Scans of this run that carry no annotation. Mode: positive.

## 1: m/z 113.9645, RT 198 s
+++ (above 25% of base peak) | 90.9492; 113.9653
++ (5-25%) | 89.9622; 100.9455; 108.0123; 108.9592

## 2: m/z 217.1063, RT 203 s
+++ (above 25% of base peak) | 217.1068
++ (5-25%) | 92.9005; 128.9190; 133.9294; 142.0776; 151.9383; 152.9352; 161.0201; 168.9498; 174.9958; 189.0410; 201.0433; 204.1206; 206.1199; 207.0542; 215.1127
+ (below 5%) | 192.9678; 192.9841; 194.9631

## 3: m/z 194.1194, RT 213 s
+++ (above 25% of base peak) | 169.9651; 194.1221
++ (5-25%) | 89.0626; 107.9638; 128.9235; 142.9624; 144.9674; 146.1693; 148.0567; 172.9806; 176.0681; 186.9662

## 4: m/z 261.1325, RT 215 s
+++ (above 25% of base peak) | 261.1319
++ (5-25%) | 87.0451; 176.9489; 195.9684; 196.9226; 199.1698; 223.0956; 237.9488; 250.1990; 254.9051; 259.1228
+ (below 5%) | 171.0719; 193.0353; 200.1150; 216.1390; 219.0540; 243.0325

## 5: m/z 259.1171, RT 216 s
+++ (above 25% of base peak) | 259.1159
++ (5-25%) | 83.0870; 87.0476; 97.0678; 145.1033; 183.0342; 199.9218
+ (below 5%) | 230.9100

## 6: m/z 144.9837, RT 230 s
+++ (above 25% of base peak) | 121.9679
++ (5-25%) | 84.9608; 87.9798; 117.9813; 122.0159; 124.0852; 131.9618; 144.9864

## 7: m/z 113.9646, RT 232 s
+++ (above 25% of base peak) | 90.9466; 108.9584; 113.9647
++ (5-25%) | 100.9447; 103.9439

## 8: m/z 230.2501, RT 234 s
+++ (above 25% of base peak) | 230.2509
++ (5-25%) | 86.0983; 158.9564; 176.1513; 178.1184; 182.9777; 183.9778; 187.0535; 205.9674; 205.9890; 212.2339
+ (below 5%) | 145.0948; 187.9305; 214.7566; 219.1513; 219.2704; 221.1276

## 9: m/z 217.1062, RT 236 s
+++ (above 25% of base peak) | 217.1045
++ (5-25%) | 109.0794; 153.9423; 171.9459; 174.9563; 191.1145; 193.9714; 200.1918
+ (below 5%) | 133.9288; 144.9857; 181.9793; 192.9682

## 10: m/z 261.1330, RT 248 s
+++ (above 25% of base peak) | 261.1338
++ (5-25%) | 174.8820; 175.1906

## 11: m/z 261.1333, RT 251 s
+++ (above 25% of base peak) | 261.1360
++ (5-25%) | 149.0753; 191.8685; 210.8789; 251.1102; 253.9150; 259.1167
+ (below 5%) | 245.7976

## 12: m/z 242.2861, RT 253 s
+++ (above 25% of base peak) | 242.2878
++ (5-25%) | 130.9681; 133.0876; 148.0124; 200.0195; 218.8672; 224.8821; 237.8718
+ (below 5%) | 121.0996

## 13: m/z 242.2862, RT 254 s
+++ (above 25% of base peak) | 242.2828
++ (5-25%) | 109.0391; 205.9070; 209.1745

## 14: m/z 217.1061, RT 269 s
+++ (above 25% of base peak) | 217.1049
++ (5-25%) | 135.0976; 173.0007; 175.8990; 187.9258
+ (below 5%) | 92.8986; 116.9734; 162.0784

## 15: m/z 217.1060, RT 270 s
+++ (above 25% of base peak) | 217.1073
++ (5-25%) | 133.9168; 204.1685
+ (below 5%) | 118.0360; 151.9412; 210.9184

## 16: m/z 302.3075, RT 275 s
+++ (above 25% of base peak) | 302.3082
++ (5-25%) | 88.0769; 122.9889; 144.0011; 203.8799; 216.0423; 254.9119; 272.8983; 279.1778; 283.1877; 287.8717

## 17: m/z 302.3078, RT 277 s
+++ (above 25% of base peak) | 302.3106
++ (5-25%) | 81.0716; 102.0955; 106.0900; 171.0823; 183.0999; 237.9002; 240.8757; 254.8724; 258.2867; 259.9063; 284.2926
+ (below 5%) | 261.9105

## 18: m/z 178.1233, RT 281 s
+++ (above 25% of base peak) | 178.1250
++ (5-25%) | 89.0602; 91.0572; 119.0515; 120.0517; 120.0831; 130.9207; 137.9672

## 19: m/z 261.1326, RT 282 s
+++ (above 25% of base peak) | 261.1316
++ (5-25%) | 166.0621; 206.0010; 230.8881; 237.8904; 239.9758; 259.1150; 259.2877

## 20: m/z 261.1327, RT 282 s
+++ (above 25% of base peak) | 261.1320
++ (5-25%) | 87.0442; 191.1421; 199.1699; 208.9052; 210.8970; 218.8676; 231.9022; 236.8723; 237.8940; 249.9120; 259.0875
+ (below 5%) | 233.8988

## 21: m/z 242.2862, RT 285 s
+++ (above 25% of base peak) | 242.2871
++ (5-25%) | 85.1012; 116.9784; 146.0004; 161.0132; 194.9703
+ (below 5%) | 127.1470; 144.9767; 205.1542

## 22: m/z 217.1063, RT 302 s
+++ (above 25% of base peak) | 217.1059
++ (5-25%) | 151.9452; 182.0876; 210.9252

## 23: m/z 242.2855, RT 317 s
+++ (above 25% of base peak) | 85.1004; 242.2874
++ (5-25%) | 99.1190; 155.1767; 158.9508; 186.8793; 204.8844; 208.8720; 226.9437

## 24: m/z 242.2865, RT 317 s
+++ (above 25% of base peak) | 242.2846
++ (5-25%) | 113.9983; 167.1382; 190.8710; 211.0018; 220.9046; 231.8904
+ (below 5%) | 93.0699; 155.9763; 206.9842

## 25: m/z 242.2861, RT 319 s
+++ (above 25% of base peak) | 242.2860
++ (5-25%) | 196.9712; 208.8916; 217.9337

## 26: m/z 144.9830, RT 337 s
+++ (above 25% of base peak) | 121.9693
++ (5-25%) | 123.9681; 144.9818

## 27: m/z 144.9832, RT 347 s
+++ (above 25% of base peak) | 121.9677
++ (5-25%) | 122.0191; 131.9656; 144.9824
+ (below 5%) | 135.9634

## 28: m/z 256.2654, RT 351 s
+++ (above 25% of base peak) | 256.2655
++ (5-25%) | 88.0755; 89.0623; 195.1364; 200.8311; 249.9108; 252.9517
+ (below 5%) | 188.1686; 214.2180; 233.9018

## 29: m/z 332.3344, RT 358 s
+++ (above 25% of base peak) | 332.3311
++ (5-25%) | 91.0552; 227.2060; 231.8712; 240.2722; 241.2687; 308.9033; 309.8972
+ (below 5%) | 113.0967; 203.8858; 306.9007; 312.3024; 330.2460; 330.3386

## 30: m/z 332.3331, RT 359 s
+++ (above 25% of base peak) | 332.3350
++ (5-25%) | 91.0562; 107.0737; 124.0872; 240.2795; 241.1320; 279.2272; 308.9007; 308.9247; 309.8191; 313.2764; 315.8507; 316.2446; 330.2876
+ (below 5%) | 155.9740; 246.9808

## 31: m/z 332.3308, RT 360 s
+++ (above 25% of base peak) | 91.0552; 240.2685
++ (5-25%) | 181.1022; 204.9426; 218.8712; 219.8779; 221.1623; 240.2275; 271.1004; 308.9026; 326.9118; 330.6967

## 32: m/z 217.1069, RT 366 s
+++ (above 25% of base peak) | 217.1049
+ (below 5%) | 151.9397

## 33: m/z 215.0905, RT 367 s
+++ (above 25% of base peak) | 215.0895
++ (5-25%) | 137.0254; 174.1115

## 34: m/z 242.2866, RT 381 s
+++ (above 25% of base peak) | 242.2847
++ (5-25%) | 85.1016
+ (below 5%) | 75.9315; 133.1006; 223.0794

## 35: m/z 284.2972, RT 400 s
+++ (above 25% of base peak) | 284.2988
++ (5-25%) | 135.0561; 151.1209; 247.2341; 259.8939; 262.8446
+ (below 5%) | 111.1143; 139.1104; 180.9172

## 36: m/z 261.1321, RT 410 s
+++ (above 25% of base peak) | 261.1318
++ (5-25%) | 259.1174
+ (below 5%) | 121.9659

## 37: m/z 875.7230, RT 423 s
+++ (above 25% of base peak) | 283.2647; 311.2954
++ (5-25%) | 284.2684; 312.2991
+ (below 5%) | 285.2730

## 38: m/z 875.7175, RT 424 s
+++ (above 25% of base peak) | 283.2651; 311.2963
++ (5-25%) | 284.2687; 312.3008
+ (below 5%) | 415.3395

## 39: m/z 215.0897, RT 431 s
+++ (above 25% of base peak) | 215.0934
++ (5-25%) | 133.0948; 177.6278
+ (below 5%) | 183.6447

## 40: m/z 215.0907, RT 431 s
+++ (above 25% of base peak) | 215.0882
++ (5-25%) | 100.0784

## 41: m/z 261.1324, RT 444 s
+++ (above 25% of base peak) | 261.1320
++ (5-25%) | 159.1205; 207.1648; 219.0596; 259.1017
+ (below 5%) | 207.2248

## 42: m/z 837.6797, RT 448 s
+++ (above 25% of base peak) | 837.6798
++ (5-25%) | 311.2964; 312.2973
+ (below 5%) | 81.0326; 117.0921; 125.0800; 179.1536; 186.1320; 189.0906; 233.1748; 244.1631; 293.1835; 309.2547; 312.7253; 417.2503; 645.1506; 745.9456; 804.7456; 833.7182; 834.7115; 834.7513; 836.0219

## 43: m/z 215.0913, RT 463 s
+++ (above 25% of base peak) | 215.0924
++ (5-25%) | 92.9749; 155.9757; 196.1105
+ (below 5%) | 118.8908

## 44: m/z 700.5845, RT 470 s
+++ (above 25% of base peak) | 416.3170; 417.3245
++ (5-25%) | 117.0961; 131.0866; 135.1186; 151.1128; 159.1205; 177.1277; 177.1622; 184.0739; 187.1456; 201.1651; 226.1443; 227.1833; 228.1905; 283.2615; 309.2755; 311.2936; 324.2731; 341.2850; 342.2894; 563.4977

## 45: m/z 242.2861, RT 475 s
+++ (above 25% of base peak) | 242.2864
++ (5-25%) | 86.0972; 167.0900
+ (below 5%) | 225.1875

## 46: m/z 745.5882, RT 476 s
+++ (above 25% of base peak) | 240.9857; 745.5902
++ (5-25%) | 224.9933; 238.9704; 241.9844; 242.9992; 254.9650; 255.0014; 256.0012; 256.9779; 257.0095; 257.9814; 258.9969; 270.9976; 273.0096; 274.9910; 325.0814; 341.0762; 425.2026; 663.4736; 677.4877; 678.4875

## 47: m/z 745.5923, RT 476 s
+++ (above 25% of base peak) | 240.9852; 255.0019; 745.5954
++ (5-25%) | 224.9917; 238.9706; 239.0019; 241.9850; 242.9854; 254.9674; 256.9780; 257.0175; 258.9959; 270.9963; 271.9922; 273.0114; 274.9930; 310.2865; 425.1994; 509.3035; 663.4742; 677.4870; 678.4886

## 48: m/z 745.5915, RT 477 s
+++ (above 25% of base peak) | 240.9838; 255.0007; 256.9792; 745.5937
++ (5-25%) | 224.9911; 238.9674; 239.0103; 241.9846; 242.9982; 252.9867; 254.9614; 256.0050; 257.0156; 258.9965; 270.9942; 274.9888; 327.1007; 339.0913; 495.2811; 664.4709; 677.4781; 678.4841

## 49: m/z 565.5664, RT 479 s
+++ (above 25% of base peak) | 281.2994; 282.2832; 299.3052; 310.3140; 327.3437; 565.5732
++ (5-25%) | 85.0989; 119.0845; 163.1475; 192.1446; 195.1844; 252.2167; 281.2223; 283.2806; 300.3142; 309.3314; 311.3161; 429.2973; 562.6088; 563.3888
+ (below 5%) | 189.0986; 448.4584

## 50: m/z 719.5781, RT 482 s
+++ (above 25% of base peak) | 719.5809
++ (5-25%) | 309.2807
+ (below 5%) | 97.0640; 102.1017; 117.0959; 184.0811; 186.1258; 214.1381; 231.1973; 253.7242; 283.2663; 284.2729; 287.2405; 289.2912; 295.2550; 316.1340; 324.2800; 504.2864; 543.4146; 571.4032; 716.5394; 716.6249

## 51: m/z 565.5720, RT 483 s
+++ (above 25% of base peak) | 282.2814; 299.3075; 309.3314; 310.3148; 327.3375; 565.5682
++ (5-25%) | 281.2948; 283.2861; 300.3102; 311.3159; 328.3461
+ (below 5%) | 107.0854; 117.0932; 169.1034; 173.0782; 241.1653; 281.2539; 285.3083; 301.3042; 309.2917; 327.2900; 563.5342

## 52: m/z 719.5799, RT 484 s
+++ (above 25% of base peak) | 719.5815
++ (5-25%) | 309.2791
+ (below 5%) | 95.0883; 108.0848; 117.0922; 123.0815; 135.0988; 149.0966; 236.2964; 283.2637; 291.2139; 291.2714; 299.2547; 310.2870; 324.2944; 414.2950; 433.3593; 495.2508; 541.4155; 576.4478; 583.3233; 717.6553

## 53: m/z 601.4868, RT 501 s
+++ (above 25% of base peak) | 194.9977; 198.9906; 213.0087; 214.9870; 229.0054; 247.0122; 601.4902
++ (5-25%) | 151.0266; 164.9865; 178.9965; 180.9810; 182.9759; 183.0045; 197.0133; 210.9903; 214.0050; 217.0001; 231.0122; 232.9977; 235.0002; 248.0073; 323.2429

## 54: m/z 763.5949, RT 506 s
+++ (above 25% of base peak) | 197.0135; 213.0085; 214.9873; 229.0023; 254.9990; 433.2998; 601.4885; 602.4874
++ (5-25%) | 175.1352; 194.9990; 198.9926; 210.9926; 217.0080; 224.9900; 230.9842; 231.0162; 232.9964; 240.9846; 247.0090; 434.3056; 603.4811; 745.5900

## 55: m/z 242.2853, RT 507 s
+++ (above 25% of base peak) | 242.2878
++ (5-25%) | 85.1011; 111.1138; 178.0779; 205.1933; 205.8945; 221.8929

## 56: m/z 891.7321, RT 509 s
+++ (above 25% of base peak) | 283.2655; 311.2962
++ (5-25%) | 284.2679; 312.2998; 888.5682
+ (below 5%) | 87.0433; 117.0935; 175.1321; 233.1800; 285.2714; 475.2181; 503.2465; 504.2462; 591.2612; 592.2718; 609.2659; 610.2771; 887.5656; 889.5806

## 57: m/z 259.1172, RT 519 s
+++ (above 25% of base peak) | 259.1181
++ (5-25%) | 142.1246; 198.2211; 230.2494; 257.2775; 257.3024

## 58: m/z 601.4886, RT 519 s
+++ (above 25% of base peak) | 197.0126; 601.4858
++ (5-25%) | 98.9835; 179.0000; 180.9879; 194.9971; 196.9771; 198.0118; 198.9900; 210.9888; 213.0103; 214.9881; 229.0041; 230.0022; 231.0181; 247.0148; 264.2699
+ (below 5%) | 124.0858; 181.9810; 200.0150; 281.1050; 598.5316

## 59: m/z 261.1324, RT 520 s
+++ (above 25% of base peak) | 261.1343
++ (5-25%) | 86.0391; 122.1075; 200.0819; 231.2570

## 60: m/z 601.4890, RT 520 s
+++ (above 25% of base peak) | 197.0110; 213.0090; 247.0135; 601.4902
++ (5-25%) | 98.9846; 180.9794; 181.0066; 182.9975; 194.9932; 196.9767; 198.9946; 211.0297; 214.9858; 217.0116; 218.0002; 229.0045; 230.0037; 231.0015; 232.9996; 267.0916; 281.1097; 519.4056

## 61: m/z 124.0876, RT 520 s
+++ (above 25% of base peak) | 123.9644; 124.0874
++ (5-25%) | 122.9715; 123.0944
+ (below 5%) | 124.0494

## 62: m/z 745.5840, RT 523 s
+++ (above 25% of base peak) | 240.9848; 254.9641; 255.0009; 256.9803; 258.9944; 677.4821; 745.5870
++ (5-25%) | 224.9885; 238.9687; 239.0040; 241.9848; 242.9829; 243.0004; 256.0039; 257.0149; 270.9961; 274.9890; 325.0757; 339.0932; 509.2990; 663.4697; 678.4924

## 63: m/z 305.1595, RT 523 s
+++ (above 25% of base peak) | 303.1567; 305.1560
++ (5-25%) | 193.1376; 289.1216; 303.1052

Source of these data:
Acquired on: maXis
Run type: blank
Data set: AMG 500 09202016
